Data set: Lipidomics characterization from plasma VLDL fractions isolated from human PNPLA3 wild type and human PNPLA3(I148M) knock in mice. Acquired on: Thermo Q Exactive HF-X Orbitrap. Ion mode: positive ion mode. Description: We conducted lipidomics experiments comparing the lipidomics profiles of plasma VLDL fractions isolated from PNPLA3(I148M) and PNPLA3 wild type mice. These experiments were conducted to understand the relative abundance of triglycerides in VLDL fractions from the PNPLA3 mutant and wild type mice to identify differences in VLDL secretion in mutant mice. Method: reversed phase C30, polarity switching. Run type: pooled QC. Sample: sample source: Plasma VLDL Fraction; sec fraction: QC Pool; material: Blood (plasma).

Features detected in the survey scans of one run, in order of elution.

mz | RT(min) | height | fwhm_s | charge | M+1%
757.8438 | 13.47 | 6.7e5 | 21 | - | -
212.1488 | 13.47 | 3.3e5 | 6 | - | -
685.4342 | 13.48 | 4.4e5 | 29 | - | -
802.2430 | 13.48 | 3.9e5 | 10 | - | -
425.2137 | 13.48 | 3.7e5 | 15 | - | -
732.5459 | 13.48 | 3.2e5 | 12 | - | -
767.3702 | 13.49 | 5.4e5 | 12 | - | -
757.8240 | 13.49 | 5.2e5 | 19 | - | -
360.1797 | 13.49 | 4.3e5 | 35 | - | -
759.6004 | 13.49 | 4.3e5 | 17 | - | -
214.2442 | 13.49 | 9.7e5 | 5 | - | -
776.5577 | 13.49 | 7.1e5 | 13 | - | -
741.1938 | 13.49 | 5.5e5 | 8 | - | -
221.0818 | 13.49 | 3.7e5 | 18 | - | -
848.6143 | 13.49 | 3.6e5 | 7 | - | -
716.5498 | 13.49 | 3.5e5 | 4 | - | -
415.0361 | 13.49 | 2.6e5 | 4 | - | -
688.6361 | 13.50 | 4.0e5 | 8 | - | -
743.6766 | 13.50 | 3.8e5 | 2 | - | -
725.6069 | 13.51 | 9.0e5 | 32 | - | -
341.1080 | 13.51 | 8.3e5 | 19 | - | -
401.0747 | 13.51 | 4.7e5 | 9 | - | -
563.1645 | 13.51 | 4.4e5 | 16 | - | -
239.1484 | 13.51 | 4.3e5 | 65 | - | -
1050.3727 | 13.51 | 3.9e5 | 13 | - | -
759.8224 | 13.51 | 3.7e5 | 8 | - | -
809.2320 | 13.52 | 6.7e5 | 15 | - | -
504.1073 | 13.52 | 5.3e5 | 4 | - | -
791.2264 | 13.52 | 4.8e5 | 4 | - | -
281.0542 | 13.52 | 4.8e5 | 14 | - | -
541.4490 | 13.52 | 3.8e5 | 2 | - | -
828.2466 | 13.52 | 3.7e5 | 17 | - | -
779.1507 | 13.52 | 3.7e5 | 8 | - | -
757.2122 | 13.52 | 3.1e5 | 5 | - | -
814.2823 | 13.53 | 1.0e6 | 15 | - | -
700.6059 | 13.53 | 3.9e5 | 4 | - | -
338.1073 | 13.53 | 3.8e5 | 5 | - | -
475.0936 | 13.53 | 3.4e5 | 8 | - | -
776.2323 | 13.53 | 9.6e5 | 11 | - | -
815.2831 | 13.53 | 8.9e5 | 15 | - | -
725.1621 | 13.53 | 5.8e5 | 13 | 1 | 67
281.0461 | 13.53 | 4.0e5 | 16 | - | -
1042.9331 | 13.53 | 4.0e5 | 3 | - | -
299.0611 | 13.53 | 3.0e5 | 5 | - | -
758.5963 | 13.55 | 6.4e5 | 12 | - | -
810.2310 | 13.55 | 4.8e5 | 18 | - | -
364.3415 | 13.56 | 3.0e5 | 4 | - | -
503.1067 | 13.57 | 7.6e5 | 15 | - | -
759.6131 | 13.57 | 5.6e5 | 16 | - | -
759.8385 | 13.57 | 4.3e5 | 13 | - | -
777.5624 | 13.57 | 4.1e5 | 11 | - | -
965.9124 | 13.57 | 3.2e5 | 6 | - | -
302.5629 | 13.57 | 6.6e5 | 11 | - | -
784.6744 | 13.57 | 4.1e5 | 5 | - | -
1001.9040 | 13.57 | 4.0e5 | 22 | - | -
766.3593 | 13.58 | 1.0e6 | 12 | - | -
761.1380 | 13.58 | 1.0e6 | 19 | - | -
754.1511 | 13.58 | 9.5e5 | 7 | - | -
761.1538 | 13.58 | 8.4e5 | 6 | - | -
817.2827 | 13.58 | 5.3e5 | 11 | - | -
755.1400 | 13.58 | 4.0e5 | 19 | - | -
686.2008 | 13.58 | 3.7e5 | 7 | - | -
766.2139 | 13.59 | 8.2e5 | 14 | - | -
759.1168 | 13.60 | 1.0e6 | 9 | - | -
760.1140 | 13.60 | 8.6e5 | 12 | - | -
721.5865 | 13.60 | 4.4e5 | 41 | - | -
611.1848 | 13.61 | 5.1e5 | 12 | - | -
302.5566 | 13.62 | 9.0e5 | 13 | - | -
758.8268 | 13.62 | 4.4e5 | 8 | - | -
816.2819 | 13.63 | 6.9e5 | 18 | - | -
758.0710 | 13.63 | 6.6e5 | 6 | - | -
758.8442 | 13.63 | 5.1e5 | 21 | 2 | 97
741.1940 | 13.63 | 5.0e5 | 7 | - | -
549.4802 | 13.63 | 4.7e5 | 20 | - | -
571.4600 | 13.63 | 4.1e5 | 30 | - | -
415.1267 | 13.63 | 4.0e5 | 18 | - | -
212.1489 | 13.63 | 3.9e5 | 65 | - | -
214.2546 | 13.63 | 3.1e5 | 3 | - | -
1079.9416 | 13.64 | 3.5e5 | 6 | - | -
779.1501 | 13.64 | 3.0e5 | 5 | - | -
477.4785 | 13.64 | 3.4e5 | 65 | - | -
708.5100 | 13.65 | 5.4e5 | 10 | - | -
713.6543 | 13.65 | 3.6e5 | 65 | - | -
742.1967 | 13.65 | 3.4e5 | 3 | - | -
753.6120 | 13.65 | 2.5e5 | 22 | - | -
841.2593 | 13.66 | 6.7e5 | 16 | - | -
429.0880 | 13.66 | 3.1e5 | 4 | - | -
413.2654 | 13.67 | 5.8e5 | 103 | - | -
214.2416 | 13.67 | 4.8e5 | 6 | - | -
760.3462 | 13.67 | 4.1e5 | 6 | - | -
709.6119 | 13.67 | 3.1e5 | 15 | - | -
767.3712 | 13.67 | 3.1e5 | 4 | - | -
791.2262 | 13.67 | 3.1e5 | 4 | - | -
1206.3302 | 13.68 | 6.0e5 | 15 | - | -
1209.3255 | 13.68 | 5.3e5 | 14 | - | -
775.6023 | 13.68 | 4.7e5 | 17 | - | -
246.2423 | 13.68 | 3.2e5 | 8 | - | -
705.6363 | 13.68 | 2.9e5 | 6 | - | -
551.2396 | 13.68 | 2.6e5 | 9 | - | -
758.7120 | 13.68 | 2.2e5 | 21 | - | -
694.4949 | 13.68 | 3.8e5 | 6 | - | -
285.1705 | 13.68 | 2.7e5 | 58 | - | -
777.5626 | 13.68 | 2.7e5 | 5 | - | -
208.0390 | 13.68 | 2.2e5 | 3 | - | -
521.5044 | 13.69 | 6.4e5 | 64 | 1 | 45
537.5347 | 13.69 | 2.7e5 | 6 | - | -
489.1455 | 13.69 | 2.3e5 | 2 | - | -
1207.3318 | 13.70 | 7.1e5 | 6 | 1 | 87
1065.9267 | 13.70 | 3.4e5 | 15 | - | -
637.6218 | 13.70 | 3.1e5 | 5 | - | -
816.7174 | 13.70 | 3.0e5 | 21 | - | -
1080.9458 | 13.70 | 2.8e5 | 20 | - | -
790.5850 | 13.70 | 2.7e5 | 6 | - | -
709.5147 | 13.70 | 2.6e5 | 16 | - | -
758.5684 | 13.70 | 2.6e5 | 23 | - | -
388.2108 | 13.70 | 2.1e5 | 5 | - | -
836.6150 | 13.71 | 7.4e5 | 12 | 1 | 62
965.9124 | 13.71 | 3.6e5 | 5 | - | -
493.4736 | 13.71 | 3.4e5 | 63 | - | -
796.6192 | 13.71 | 3.0e5 | 9 | - | -
628.1943 | 13.71 | 3.0e5 | 2 | - | -
707.4906 | 13.71 | 2.2e5 | 46 | - | -
769.6891 | 13.71 | 1.9e5 | 53 | - | -
725.6869 | 13.71 | 3.0e5 | 66 | - | -
1210.3260 | 13.71 | 2.8e5 | 7 | - | -
848.6164 | 13.71 | 2.4e5 | 5 | - | -
822.6323 | 13.72 | 3.7e5 | 5 | - | -
595.5222 | 13.72 | 3.0e5 | 7 | - | -
714.6565 | 13.72 | 2.3e5 | 9 | - | -
745.6978 | 13.72 | 2.1e5 | 11 | - | -
1041.9269 | 13.73 | 2.9e5 | 10 | - | -
732.5464 | 13.73 | 2.6e5 | 12 | - | -
539.4460 | 13.74 | 4.4e5 | 22 | - | -
815.6248 | 13.74 | 2.6e5 | 17 | - | -
774.5992 | 13.75 | 7.4e5 | 28 | - | -
1066.9304 | 13.75 | 2.6e5 | 16 | 1 | 50
338.3411 | 13.75 | 2.4e5 | 55 | - | -
393.2969 | 13.75 | 1.9e5 | 16 | - | -
233.0781 | 13.76 | 4.6e5 | 119 | - | -
834.5987 | 13.76 | 3.0e5 | 20 | - | -
612.1823 | 13.76 | 2.6e5 | 38 | - | -
747.5214 | 13.76 | 1.9e5 | 6 | - | -
1042.9386 | 13.78 | 3.1e5 | 16 | - | -
512.5030 | 13.78 | 2.9e5 | 18 | - | -
215.1250 | 13.78 | 2.7e5 | 60 | - | -
744.6986 | 13.82 | 2.6e5 | 55 | - | -
720.5894 | 13.86 | 4.1e5 | 23 | - | -
1076.3023 | 13.86 | 2.1e5 | 15 | - | -
778.5746 | 13.88 | 6.5e5 | 19 | - | -
820.6225 | 13.88 | 4.8e5 | 20 | - | -
1038.3192 | 13.90 | 2.9e5 | 18 | - | -
1074.3028 | 13.90 | 2.3e5 | 15 | - | -
794.6050 | 13.93 | 2.0e5 | 21 | - | -
1052.3346 | 13.94 | 6.1e5 | 17 | 1 | 104
825.6186 | 13.94 | 4.3e5 | 21 | - | -
1055.3334 | 13.94 | 3.6e5 | 17 | 1 | 56
779.5777 | 13.94 | 3.4e5 | 22 | 1 | 35
1238.3574 | 13.94 | 4.5e5 | 15 | - | -
752.5579 | 13.94 | 3.8e5 | 19 | - | -
1039.3196 | 13.94 | 2.4e5 | 16 | - | -
1299.3862 | 13.97 | 8.4e5 | 17 | - | -
1054.3341 | 13.97 | 5.5e5 | 17 | - | -
824.6149 | 13.97 | 7.0e5 | 23 | - | -
1228.2971 | 13.97 | 4.4e5 | 16 | - | -
753.5616 | 13.98 | 2.2e5 | 17 | - | -
585.4757 | 13.99 | 2.2e5 | 53 | - | -
1235.3599 | 14.00 | 1.0e6 | 15 | 1 | 96
1234.3599 | 14.00 | 7.7e5 | 15 | - | -
1239.3576 | 14.00 | 2.8e5 | 12 | 1 | 45
302.5591 | 14.02 | 1.9e5 | 4 | - | -
1040.3228 | 14.02 | 2.7e5 | 19 | 1 | 74
659.5125 | 14.02 | 2.5e5 | 58 | - | -
1285.3710 | 14.03 | 8.6e5 | 17 | - | -
1227.2944 | 14.03 | 3.9e5 | 5 | - | -
1061.2735 | 14.03 | 3.1e5 | 22 | 1 | 50
1300.3869 | 14.04 | 9.9e5 | 16 | 1 | 102
1252.3609 | 14.04 | 7.1e5 | 16 | 1 | 57
1289.3693 | 14.04 | 5.7e5 | 16 | 1 | 60
1229.2919 | 14.04 | 3.4e5 | 18 | - | -
227.0348 | 14.04 | 2.7e5 | 3 | - | -
699.2547 | 14.04 | 1.9e5 | 18 | - | -
243.0486 | 14.04 | 1.9e5 | 6 | - | -
1266.3598 | 14.05 | 3.1e5 | 19 | - | -
1262.3627 | 14.05 | 6.3e5 | 18 | - | -
1228.3417 | 14.05 | 2.4e5 | 15 | - | -
1085.2884 | 14.05 | 2.1e5 | 18 | - | -
1060.2730 | 14.06 | 6.4e5 | 22 | - | -
1261.3705 | 14.06 | 3.1e5 | 17 | - | -
1263.3617 | 14.09 | 7.2e5 | 18 | 1 | 91
615.4868 | 14.09 | 2.9e5 | 56 | - | -
698.2544 | 14.09 | 2.3e5 | 18 | - | -
802.6217 | 14.13 | 2.4e5 | 25 | - | -
641.5126 | 14.17 | 2.6e5 | 13 | 1 | 56
839.6342 | 14.17 | 2.0e5 | 22 | - | -
1011.9056 | 14.19 | 3.6e5 | 23 | 1 | 88
801.6189 | 14.26 | 7.8e5 | 26 | - | -
785.6509 | 14.27 | 9.2e5 | 25 | 1 | 52
838.6308 | 14.28 | 3.8e5 | 23 | - | -
755.5778 | 14.28 | 2.3e5 | 18 | - | -
796.6207 | 14.29 | 6.4e5 | 24 | - | -
360.1799 | 14.29 | 3.6e5 | 71 | - | -
551.6314 | 14.30 | 7.4e5 | 23 | - | -
658.6240 | 14.30 | 4.4e5 | 23 | - | -
641.5973 | 14.30 | 3.9e5 | 22 | - | -
754.5737 | 14.30 | 3.8e5 | 19 | - | -
663.5792 | 14.30 | 1.9e5 | 17 | 1 | 43
797.6248 | 14.31 | 3.2e5 | 21 | - | -
659.6278 | 14.33 | 2.2e5 | 20 | - | -
642.6013 | 14.40 | 2.0e5 | 21 | - | -
760.6403 | 14.42 | 2.6e5 | 18 | - | -
862.6313 | 14.44 | 2.2e5 | 18 | - | -
759.6359 | 14.44 | 5.2e5 | 26 | - | -
239.1274 | 14.44 | 2.1e5 | 54 | - | -
531.4070 | 14.48 | 3.6e5 | 67 | - | -
798.6898 | 14.48 | 4.8e5 | 32 | - | -
777.7182 | 14.49 | 4.5e5 | 62 | - | -
606.5863 | 14.49 | 3.1e5 | 17 | - | -
1125.3930 | 14.49 | 2.2e5 | 14 | - | -
605.5825 | 14.52 | 6.0e5 | 16 | - | -
760.6922 | 14.52 | 3.2e5 | 56 | - | -
782.6951 | 14.52 | 3.0e5 | 62 | - | -
443.1823 | 14.52 | 2.2e5 | 57 | - | -
332.1486 | 14.53 | 3.4e5 | 70 | 1 | 23
1124.3914 | 14.53 | 2.1e5 | 15 | - | -
999.3075 | 14.54 | 6.1e5 | 11 | - | -
517.2556 | 14.54 | 2.5e5 | 33 | - | -
226.1798 | 14.54 | 2.1e5 | 54 | - | -
996.3079 | 14.55 | 1.0e6 | 16 | 1 | 90
1281.3506 | 14.55 | 6.1e5 | 13 | 1 | 99
1280.3493 | 14.55 | 4.5e5 | 15 | - | -
763.6028 | 14.56 | 5.7e5 | 26 | - | -
364.3416 | 14.56 | 3.6e5 | 62 | - | -
761.6938 | 14.56 | 2.2e5 | 25 | - | -
658.5950 | 14.57 | 4.3e5 | 65 | - | -
893.2071 | 14.57 | 2.1e5 | 7 | - | -
700.6060 | 14.58 | 4.0e5 | 69 | - | -
800.7235 | 14.58 | 2.6e5 | 6 | - | -
272.1542 | 14.58 | 2.3e5 | 12 | - | -
591.5639 | 14.58 | 2.0e5 | 5 | - | -
549.5364 | 14.59 | 4.3e5 | 17 | - | -
717.6117 | 14.59 | 3.0e5 | 6 | - | -
773.6238 | 14.59 | 2.8e5 | 16 | - | -
250.1773 | 14.59 | 3.9e5 | 64 | - | -
719.6486 | 14.59 | 3.4e5 | 48 | - | -
553.3889 | 14.59 | 3.1e5 | 39 | - | -
588.5511 | 14.59 | 2.9e5 | 3 | - | -
730.5739 | 14.59 | 2.4e5 | 12 | - | -
839.1903 | 14.59 | 2.0e5 | 3 | - | -
1285.3478 | 14.59 | 2.0e5 | 11 | - | -
1000.3059 | 14.60 | 4.5e5 | 13 | - | -
255.0660 | 14.60 | 2.8e5 | 12 | - | -
892.2063 | 14.60 | 2.1e5 | 9 | - | -
214.2427 | 14.61 | 9.4e5 | 3 | - | -
731.6859 | 14.61 | 5.8e5 | 71 | - | -
1283.3494 | 14.61 | 5.7e5 | 12 | - | -
772.6190 | 14.61 | 4.4e5 | 7 | - | -
686.2012 | 14.61 | 3.1e5 | 12 | - | -
733.6626 | 14.62 | 5.3e5 | 17 | - | -
832.6917 | 14.62 | 3.8e5 | 5 | - | -
842.3087 | 14.62 | 3.4e5 | 3 | - | -
788.6568 | 14.62 | 2.9e5 | 8 | - | -
903.2626 | 14.62 | 1.9e5 | 5 | - | -
226.9511 | 14.62 | 1.9e5 | 35 | - | -
831.7831 | 14.63 | 3.4e5 | 7 | - | -
533.5393 | 14.63 | 3.3e5 | 7 | - | -
535.5019 | 14.63 | 3.0e5 | 24 | - | -
523.4507 | 14.63 | 2.7e5 | 5 | - | -
833.6764 | 14.63 | 2.6e5 | 6 | - | -
395.3548 | 14.63 | 2.4e5 | 4 | - | -
302.5538 | 14.63 | 4.4e5 | 7 | - | -
302.3048 | 14.63 | 3.6e5 | 66 | - | -
302.5607 | 14.64 | 5.4e5 | 7 | - | -
399.2499 | 14.64 | 2.6e5 | 35 | - | -
768.6796 | 14.65 | 3.2e5 | 63 | - | -
717.6675 | 14.65 | 3.2e5 | 6 | - | -
853.1686 | 14.66 | 2.9e5 | 7 | - | -
832.6527 | 14.66 | 2.3e5 | 6 | - | -
832.3841 | 14.66 | 7.3e5 | 5 | - | -
566.5692 | 14.66 | 6.0e5 | 21 | - | -
208.5612 | 14.66 | 4.8e5 | 18 | - | -
341.1078 | 14.66 | 4.7e5 | 16 | - | -
567.4748 | 14.66 | 4.5e5 | 27 | - | -
420.3314 | 14.66 | 4.1e5 | 122 | - | -
833.6849 | 14.66 | 4.0e5 | 10 | - | -
453.3968 | 14.66 | 3.4e5 | 14 | - | -
902.2634 | 14.67 | 8.5e5 | 17 | - | -
275.2768 | 14.67 | 3.7e5 | 9 | - | -
839.2758 | 14.68 | 9.8e5 | 10 | - | -
208.5554 | 14.68 | 4.9e5 | 15 | - | -
338.1074 | 14.68 | 4.2e5 | 64 | - | -
815.6337 | 14.68 | 3.5e5 | 9 | - | -
208.1836 | 14.68 | 1.9e5 | 5 | - | -
850.2521 | 14.69 | 9.7e5 | 18 | 1 | 43
214.2465 | 14.69 | 8.5e5 | 5 | - | -
743.6766 | 14.69 | 3.4e5 | 4 | - | -
709.6117 | 14.69 | 3.2e5 | 7 | - | -
541.4495 | 14.69 | 3.2e5 | 65 | - | -
839.1919 | 14.69 | 3.1e5 | 5 | - | -
838.1961 | 14.69 | 2.3e5 | 7 | - | -
343.1721 | 14.70 | 5.8e5 | 166 | - | -
859.2006 | 14.70 | 4.1e5 | 8 | - | -
716.5495 | 14.70 | 3.8e5 | 16 | - | -
587.5474 | 14.70 | 6.4e5 | 19 | - | -
497.4233 | 14.70 | 2.9e5 | 12 | - | -
832.8026 | 14.72 | 4.1e5 | 19 | - | -
533.5390 | 14.72 | 3.6e5 | 4 | - | -
889.3033 | 14.72 | 3.0e5 | 4 | - | -
208.0618 | 14.73 | 6.4e5 | 18 | - | -
672.5250 | 14.73 | 4.2e5 | 9 | - | -
799.1787 | 14.73 | 2.6e5 | 3 | - | -
815.2114 | 14.74 | 7.5e5 | 13 | 1 | 79
208.3060 | 14.74 | 5.8e5 | 18 | 2 | 45
832.6683 | 14.74 | 5.1e5 | 9 | - | -
831.7810 | 14.74 | 4.8e5 | 8 | 3 | 238
688.6356 | 14.74 | 4.1e5 | 69 | - | -
832.7832 | 14.74 | 3.9e5 | 16 | - | -
833.7823 | 14.74 | 3.8e5 | 13 | 3 | 222
841.2981 | 14.74 | 1.1e6 | 7 | 1 | 55
827.2642 | 14.74 | 9.2e5 | 17 | - | -
828.2544 | 14.74 | 5.3e5 | 16 | - | -
1028.9276 | 14.74 | 5.0e5 | 110 | - | -
214.2387 | 14.75 | 7.6e5 | 6 | - | -
834.3574 | 14.75 | 6.7e5 | 13 | - | -
685.2012 | 14.75 | 3.7e5 | 7 | - | -
825.2901 | 14.76 | 1.0e6 | 10 | - | -
886.2470 | 14.76 | 7.4e5 | 8 | - | -
208.1836 | 14.76 | 2.5e5 | 9 | - | -
835.3310 | 14.77 | 1.0e6 | 19 | - | -
208.0557 | 14.77 | 7.2e5 | 19 | - | -
841.2318 | 14.77 | 5.1e5 | 13 | - | -
493.4735 | 14.77 | 3.5e5 | 55 | - | -
865.2470 | 14.77 | 6.1e5 | 7 | - | -
577.5114 | 14.77 | 5.1e5 | 2 | - | -
719.6473 | 14.77 | 4.7e5 | 4 | - | -
208.8058 | 14.77 | 3.8e5 | 15 | - | -
215.1251 | 14.77 | 2.9e5 | 3 | - | -
832.0678 | 14.78 | 5.6e5 | 7 | - | -
1302.3151 | 14.78 | 4.8e5 | 7 | 1 | 78
834.0663 | 14.78 | 4.0e5 | 13 | - | -
439.3814 | 14.78 | 3.0e5 | 6 | - | -
255.0659 | 14.79 | 6.4e5 | 3 | - | -
877.2630 | 14.79 | 6.3e5 | 16 | - | -
820.2146 | 14.79 | 5.2e5 | 11 | - | -
241.0502 | 14.79 | 4.5e5 | 8 | - | -
903.2625 | 14.79 | 3.9e5 | 5 | - | -
888.3024 | 14.79 | 3.9e5 | 17 | - | -
915.2783 | 14.80 | 8.8e5 | 8 | 1 | 44
831.7990 | 14.80 | 5.3e5 | 16 | - | -
890.3021 | 14.80 | 4.0e5 | 4 | - | -
768.6808 | 14.80 | 3.5e5 | 8 | - | -
338.1075 | 14.80 | 3.0e5 | 50 | - | -
208.3119 | 14.81 | 4.3e5 | 18 | - | -
834.6903 | 14.81 | 3.4e5 | 5 | - | -
588.5516 | 14.81 | 2.5e5 | 9 | - | -
725.6861 | 14.81 | 2.2e5 | 3 | - | -
415.1265 | 14.81 | 6.7e5 | 15 | - | -
425.2138 | 14.81 | 6.0e5 | 17 | - | -
1007.8607 | 14.81 | 3.9e5 | 9 | - | -
745.5061 | 14.81 | 3.7e5 | 17 | - | -
302.3048 | 14.81 | 3.6e5 | 53 | - | -
399.2502 | 14.81 | 2.3e5 | 4 | - | -
208.4329 | 14.81 | 2.3e5 | 2 | - | -
302.5632 | 14.82 | 7.0e5 | 7 | - | -
302.5535 | 14.82 | 6.3e5 | 4 | - | -
721.5820 | 14.82 | 3.9e5 | 2 | - | -
773.5355 | 14.82 | 3.3e5 | 2 | - | -
595.5229 | 14.82 | 2.2e5 | 27 | - | -
521.5051 | 14.83 | 4.4e5 | 55 | - | -
853.1700 | 14.83 | 3.2e5 | 3 | - | -
285.1304 | 14.84 | 5.8e5 | 50 | - | -
1029.9317 | 14.85 | 3.3e5 | 5 | - | -
384.3253 | 14.85 | 2.2e5 | 6 | - | -
1321.3735 | 14.86 | 1.0e6 | 16 | - | -
832.1668 | 14.87 | 9.7e5 | 4 | - | -
1360.3907 | 14.87 | 7.6e5 | 12 | - | -
1311.3784 | 14.87 | 5.6e5 | 13 | 1 | 77
684.2018 | 14.87 | 5.3e5 | 53 | 1 | 54
1363.3882 | 14.87 | 5.3e5 | 15 | 1 | 67
834.3573 | 14.87 | 5.2e5 | 4 | - | -
302.5601 | 14.87 | 5.1e5 | 3 | - | -
838.6307 | 14.87 | 4.4e5 | 22 | 1 | 49
1014.9166 | 14.87 | 3.2e5 | 3 | - | -
716.5505 | 14.87 | 3.0e5 | 47 | - | -
577.5664 | 14.87 | 2.6e5 | 5 | - | -
840.6448 | 14.87 | 2.5e5 | 4 | - | -
760.5793 | 14.88 | 3.3e5 | 12 | - | -
679.5741 | 14.88 | 3.2e5 | 48 | - | -
1065.9278 | 14.88 | 2.2e5 | 41 | - | -
327.2504 | 14.88 | 2.2e5 | 7 | - | -
1339.3779 | 14.88 | 4.9e5 | 18 | - | -
1128.3520 | 14.88 | 4.5e5 | 14 | - | -
214.2346 | 14.88 | 2.2e5 | 3 | - | -
1308.3782 | 14.89 | 6.7e5 | 7 | 1 | 114
305.2681 | 14.89 | 2.9e5 | 48 | - | -
1313.3757 | 14.89 | 2.4e5 | 5 | - | -
565.4615 | 14.89 | 2.1e5 | 41 | - | -
1361.3887 | 14.90 | 8.4e5 | 13 | 1 | 84
1359.3889 | 14.90 | 5.7e5 | 14 | - | -
760.2188 | 14.90 | 2.4e5 | 8 | - | -
332.3305 | 14.90 | 1.9e5 | 6 | - | -
